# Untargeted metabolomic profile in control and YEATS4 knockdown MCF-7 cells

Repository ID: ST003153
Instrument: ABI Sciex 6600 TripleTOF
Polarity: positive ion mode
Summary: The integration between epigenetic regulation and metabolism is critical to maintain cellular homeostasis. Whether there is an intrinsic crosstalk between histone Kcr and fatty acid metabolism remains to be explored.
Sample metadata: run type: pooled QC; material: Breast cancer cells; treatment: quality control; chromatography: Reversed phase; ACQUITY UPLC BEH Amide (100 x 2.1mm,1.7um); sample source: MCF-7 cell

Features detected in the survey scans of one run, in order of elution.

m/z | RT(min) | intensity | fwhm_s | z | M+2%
277.128 | 2.87 | 1.6e4 | 5 | - | -
502.311 | 2.87 | 7.4e3 | 6 | 1 | -
231.121 | 2.87 | 4.8e3 | 3 | - | -
339.303 | 2.87 | 4.2e3 | 5 | - | -
144.085 | 2.87 | 4.2e3 | 3 | - | -
600.357 | 2.87 | 2.2e3 | 3 | - | -
518.283 | 2.87 | 2.1e3 | 3 | - | -
259.118 | 2.87 | 1.9e3 | 3 | - | -
837.583 | 2.88 | 5.6e3 | 17 | - | -
462.317 | 2.88 | 2.8e3 | 5 | 1 | -
546.312 | 2.88 | 1.9e3 | 5 | - | -
245.195 | 2.89 | 9.6e3 | 4 | 1 | -
287.155 | 2.89 | 9.4e3 | 6 | - | -
520.360 | 2.89 | 6.3e3 | 3 | - | -
926.616 | 2.89 | 3.3e3 | 3 | 1 | -
414.311 | 2.89 | 3.2e3 | 3 | 1 | -
133.065 | 2.89 | 1.5e3 | 4 | - | -
287.152 | 2.90 | 9.7e3 | 3 | - | -
203.146 | 2.90 | 8.6e3 | 3 | - | -
574.339 | 2.90 | 5.7e3 | 3 | 1 | -
909.584 | 2.90 | 5.1e3 | 3 | 1 | -
911.603 | 2.90 | 4.0e3 | 4 | 1 | 30
887.602 | 2.90 | 3.6e3 | 5 | 1 | 24
928.629 | 2.90 | 3.5e3 | 3 | 1 | -
637.545 | 2.90 | 2.8e3 | 3 | 1 | -
836.579 | 2.91 | 1.2e4 | 16 | - | -
900.597 | 2.91 | 9.0e3 | 3 | 1 | -
883.570 | 2.91 | 8.1e3 | 3 | 1 | -
902.611 | 2.91 | 7.8e3 | 4 | 1 | -
885.586 | 2.91 | 5.5e3 | 4 | 1 | -
476.293 | 2.91 | 5.2e3 | 4 | 1 | -
194.088 | 2.91 | 4.6e3 | 3 | - | -
466.313 | 2.91 | 4.5e3 | 3 | 1 | -
904.629 | 2.91 | 4.3e3 | 3 | - | -
493.396 | 2.91 | 3.9e3 | 3 | - | -
838.593 | 2.91 | 3.8e3 | 16 | 1 | 27
329.161 | 2.91 | 3.7e3 | 3 | - | -
810.561 | 2.91 | 3.6e3 | 17 | 1 | -
907.568 | 2.91 | 3.6e3 | 3 | 1 | -
313.285 | 2.91 | 3.5e3 | 4 | - | -
